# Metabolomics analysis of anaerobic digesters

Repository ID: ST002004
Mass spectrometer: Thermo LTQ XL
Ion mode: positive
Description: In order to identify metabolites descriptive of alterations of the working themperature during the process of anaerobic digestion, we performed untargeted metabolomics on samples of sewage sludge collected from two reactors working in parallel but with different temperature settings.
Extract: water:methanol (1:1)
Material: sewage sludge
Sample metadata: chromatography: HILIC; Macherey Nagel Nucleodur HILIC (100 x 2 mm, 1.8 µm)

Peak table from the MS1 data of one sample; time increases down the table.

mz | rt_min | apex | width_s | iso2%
549.397 | 6.77 | 9.2e3 | 17 | -
314.269 | 6.77 | 8.6e3 | 10 | -
246.206 | 6.78 | 1.2e5 | 32 | -
60.044 | 6.80 | 3.5e5 | 9 | -
79.989 | 6.80 | 3.1e5 | 16 | -
200.237 | 6.81 | 1.7e5 | 9 | -
287.117 | 6.81 | 5.0e4 | 41 | -
286.310 | 6.81 | 9.6e3 | 13 | -
114.893 | 6.81 | 8.6e3 | 23 | -
520.376 | 6.81 | 8.1e3 | 13 | -
316.321 | 6.81 | 8.1e3 | 24 | -
165.109 | 6.83 | 4.1e4 | 17 | -
328.321 | 6.83 | 2.3e4 | 64 | -
176.139 | 6.83 | 2.1e4 | 25 | -
117.113 | 6.83 | 1.1e4 | 9 | -
104.992 | 6.83 | 8.8e3 | 20 | -
112.050 | 6.84 | 1.2e4 | 12 | -
419.277 | 6.84 | 8.4e3 | 14 | -
74.096 | 6.86 | 5.0e4 | 58 | -
567.329 | 6.86 | 9.0e3 | 18 | -
186.221 | 6.87 | 1.2e5 | 9 | -
258.279 | 6.87 | 4.2e4 | 14 | -
231.245 | 6.89 | 1.4e4 | 13 | -
230.258 | 6.89 | 1.3e4 | 13 | -
260.258 | 6.89 | 1.1e4 | 12 | -
289.256 | 6.90 | 9.1e3 | 11 | -
459.350 | 6.92 | 1.2e4 | 16 | -
81.044 | 6.92 | 9.5e3 | 17 | -
609.387 | 6.93 | 1.4e4 | 22 | -
324.278 | 6.93 | 1.0e4 | 5 | -
345.188 | 6.96 | 1.1e4 | 12 | -
114.091 | 6.96 | 9.3e3 | 11 | -
60.044 | 6.98 | 3.8e5 | 4 | -
230.244 | 6.98 | 3.3e4 | 7 | -
230.233 | 6.99 | 1.2e4 | 6 | -
455.348 | 6.99 | 9.7e3 | 9 | -
130.159 | 7.01 | 1.9e5 | 24 | -
608.384 | 7.01 | 4.3e4 | 12 | -
358.368 | 7.01 | 2.5e4 | 33 | -
321.152 | 7.01 | 1.5e4 | 26 | -
580.353 | 7.01 | 1.3e4 | 22 | -
514.358 | 7.01 | 9.8e3 | 14 | -
230.264 | 7.01 | 8.9e3 | 9 | -
124.095 | 7.01 | 8.4e3 | 7 | -
546.399 | 7.02 | 2.4e4 | 38 | -
629.314 | 7.02 | 1.6e4 | 20 | -
337.126 | 7.02 | 1.3e4 | 10 | -
95.024 | 7.02 | 8.4e3 | 5 | -
326.067 | 7.02 | 8.0e3 | 7 | -
316.197 | 7.04 | 1.1e4 | 32 | -
79.989 | 7.05 | 3.3e5 | 19 | -
123.091 | 7.05 | 2.6e5 | 25 | -
334.295 | 7.05 | 5.5e4 | 10 | -
403.230 | 7.05 | 1.1e4 | 21 | -
302.269 | 7.06 | 5.1e4 | 11 | -
165.109 | 7.06 | 4.6e4 | 16 | -
314.305 | 7.06 | 1.1e4 | 13 | -
289.284 | 7.08 | 2.8e4 | 10 | -
287.117 | 7.09 | 6.3e4 | 18 | -
345.188 | 7.09 | 2.2e4 | 21 | -
303.141 | 7.09 | 1.4e4 | 15 | -
118.086 | 7.09 | 1.3e4 | 8 | -
232.190 | 7.09 | 8.9e3 | 16 | -
202.216 | 7.11 | 1.4e4 | 20 | -
165.113 | 7.12 | 6.3e4 | 43 | -
606.368 | 7.12 | 1.1e4 | 19 | -
298.186 | 7.14 | 5.0e4 | 29 | -
286.108 | 7.14 | 1.0e4 | 6 | -
286.274 | 7.17 | 1.3e5 | 6 | -
288.253 | 7.17 | 8.7e4 | 28 | -
337.126 | 7.17 | 1.1e4 | 11 | -
319.115 | 7.20 | 5.7e4 | 29 | -
346.331 | 7.20 | 1.8e4 | 11 | -
60.044 | 7.21 | 4.3e5 | 11 | -
297.126 | 7.21 | 1.0e4 | 22 | -
398.002 | 7.23 | 1.2e4 | 52 | -
679.485 | 7.23 | 1.1e4 | 7 | -
96.921 | 7.23 | 1.0e4 | 26 | -
356.352 | 7.23 | 9.7e3 | 6 | -
526.430 | 7.23 | 9.4e3 | 48 | -
60.044 | 7.26 | 4.1e5 | 10 | -
123.091 | 7.26 | 3.0e5 | 15 | -
503.376 | 7.26 | 1.5e4 | 52 | -
435.250 | 7.26 | 1.3e4 | 53 | -
81.044 | 7.26 | 1.1e4 | 15 | -
652.411 | 7.27 | 3.6e4 | 12 | -
673.341 | 7.27 | 1.6e4 | 12 | -
359.223 | 7.27 | 1.3e4 | 10 | -
279.170 | 7.29 | 7.8e4 | 26 | -
287.146 | 7.29 | 1.4e4 | 15 | -
701.516 | 7.29 | 9.0e3 | 4 | -
458.347 | 7.30 | 3.2e4 | 52 | -
120.966 | 7.30 | 1.7e4 | 16 | -
720.468 | 7.30 | 1.5e4 | 17 | -
269.080 | 7.30 | 9.8e3 | 10 | -
83.060 | 7.30 | 9.6e3 | 13 | -
360.236 | 7.32 | 1.1e5 | 23 | -
390.357 | 7.32 | 1.6e4 | 8 | -
624.379 | 7.33 | 1.4e4 | 26 | -
717.467 | 7.35 | 4.2e5 | 25 | 7
340.259 | 7.35 | 1.0e5 | 12 | -
287.117 | 7.35 | 6.9e4 | 17 | -
459.350 | 7.35 | 1.3e4 | 8 | -
376.226 | 7.35 | 1.3e4 | 5 | -
325.073 | 7.35 | 1.2e4 | 31 | -
131.162 | 7.35 | 1.2e4 | 30 | -
79.989 | 7.36 | 3.8e5 | 4 | -
378.322 | 7.36 | 1.1e4 | 17 | -
146.094 | 7.36 | 9.0e3 | 5 | -
359.239 | 7.38 | 2.8e4 | 12 | -
265.154 | 7.38 | 2.5e4 | 12 | -
698.485 | 7.38 | 2.0e4 | 9 | -
268.098 | 7.38 | 1.8e4 | 6 | -
279.159 | 7.38 | 1.7e4 | 14 | -
780.454 | 7.38 | 1.3e4 | 7 | -
260.222 | 7.38 | 1.2e4 | 20 | -
434.384 | 7.38 | 1.1e4 | 12 | -
285.290 | 7.38 | 1.1e4 | 7 | -
668.406 | 7.39 | 1.0e4 | 16 | -
361.229 | 7.41 | 3.5e4 | 18 | -
358.270 | 7.41 | 3.1e4 | 16 | -
378.239 | 7.41 | 1.2e4 | 20 | -
350.207 | 7.41 | 9.9e3 | 11 | -
197.165 | 7.41 | 9.5e3 | 31 | -
360.737 | 7.42 | 1.7e4 | 18 | -
376.342 | 7.42 | 8.1e3 | 8 | -
123.091 | 7.44 | 3.7e5 | 4 | -
753.435 | 7.44 | 3.9e4 | 15 | -
258.242 | 7.44 | 1.5e4 | 8 | -
755.433 | 7.44 | 1.1e4 | 14 | -
362.211 | 7.44 | 9.5e3 | 32 | -
194.615 | 7.44 | 9.3e3 | 85 | -
685.519 | 7.44 | 8.6e3 | 12 | -
737.565 | 7.45 | 1.3e5 | 45 | -
399.358 | 7.45 | 1.6e4 | 10 | -
625.550 | 7.45 | 1.2e4 | 6 | -
286.106 | 7.45 | 1.0e4 | 53 | -
526.430 | 7.45 | 9.3e3 | 17 | -
79.989 | 7.47 | 3.8e5 | 6 | -
164.106 | 7.47 | 2.3e4 | 9 | -
696.437 | 7.47 | 1.8e4 | 14 | -
262.201 | 7.47 | 1.1e4 | 28 | -
482.405 | 7.47 | 1.1e4 | 14 | -
172.152 | 7.47 | 9.2e3 | 9 | -
328.321 | 7.48 | 1.0e4 | 11 | -
359.226 | 7.50 | 1.9e4 | 6 | -
81.988 | 7.50 | 1.8e4 | 42 | -
60.044 | 7.51 | 3.4e5 | 4 | -
754.439 | 7.51 | 1.3e4 | 33 | -
165.109 | 7.52 | 7.2e4 | 9 | -
164.107 | 7.52 | 2.6e4 | 5 | -
114.091 | 7.52 | 1.6e4 | 43 | -
739.572 | 7.52 | 1.5e4 | 37 | -
274.238 | 7.52 | 1.4e4 | 4 | -
181.028 | 7.54 | 5.2e4 | 18 | -
522.435 | 7.54 | 2.9e4 | 4 | -
331.172 | 7.54 | 1.4e4 | 11 | -
717.367 | 7.54 | 1.2e4 | 11 | -
281.116 | 7.55 | 1.0e4 | 6 | -
155.154 | 7.57 | 2.7e4 | 17 | -
192.141 | 7.57 | 1.7e4 | 22 | -
378.321 | 7.57 | 1.5e4 | 5 | -
289.097 | 7.57 | 1.5e4 | 11 | -
280.173 | 7.57 | 1.4e4 | 28 | -
289.256 | 7.57 | 1.1e4 | 7 | -
391.284 | 7.57 | 1.0e4 | 22 | -
398.002 | 7.57 | 8.8e3 | 22 | -
79.989 | 7.58 | 3.9e5 | 7 | -
64.015 | 7.58 | 1.8e5 | 69 | -
247.209 | 7.58 | 2.4e4 | 20 | -
122.096 | 7.58 | 1.4e4 | 9 | -
207.159 | 7.58 | 8.7e3 | 39 | -
546.487 | 7.60 | 1.9e4 | 11 | -
380.254 | 7.60 | 1.1e4 | 5 | -
343.295 | 7.61 | 1.0e4 | 12 | -
79.989 | 7.63 | 4.1e5 | 7 | -
140.001 | 7.63 | 7.3e4 | 22 | -
161.107 | 7.63 | 4.6e4 | 6 | -
192.141 | 7.63 | 2.3e4 | 18 | -
318.181 | 7.63 | 1.4e4 | 8 | -
274.237 | 7.63 | 1.0e4 | 12 | -
286.120 | 7.63 | 1.0e4 | 15 | -
547.402 | 7.63 | 8.0e3 | 13 | -
345.258 | 7.63 | 8.0e3 | 11 | -
144.080 | 7.64 | 2.1e4 | 6 | -
566.461 | 7.64 | 1.4e4 | 7 | -
246.242 | 7.64 | 9.6e3 | 12 | -
370.179 | 7.66 | 1.5e4 | 6 | -
146.093 | 7.66 | 1.2e4 | 14 | -
105.042 | 7.66 | 9.1e3 | 14 | -
60.044 | 7.67 | 3.8e5 | 10 | -
83.060 | 7.67 | 8.6e3 | 28 | -
165.109 | 7.69 | 7.7e4 | 9 | -
171.149 | 7.69 | 5.4e4 | 117 | -
358.367 | 7.69 | 9.7e3 | 21 | -
370.735 | 7.69 | 8.9e3 | 8 | -
246.206 | 7.70 | 1.4e5 | 36 | -
164.107 | 7.70 | 3.1e4 | 5 | -
379.249 | 7.70 | 2.4e4 | 11 | -
111.091 | 7.70 | 1.2e4 | 20 | -
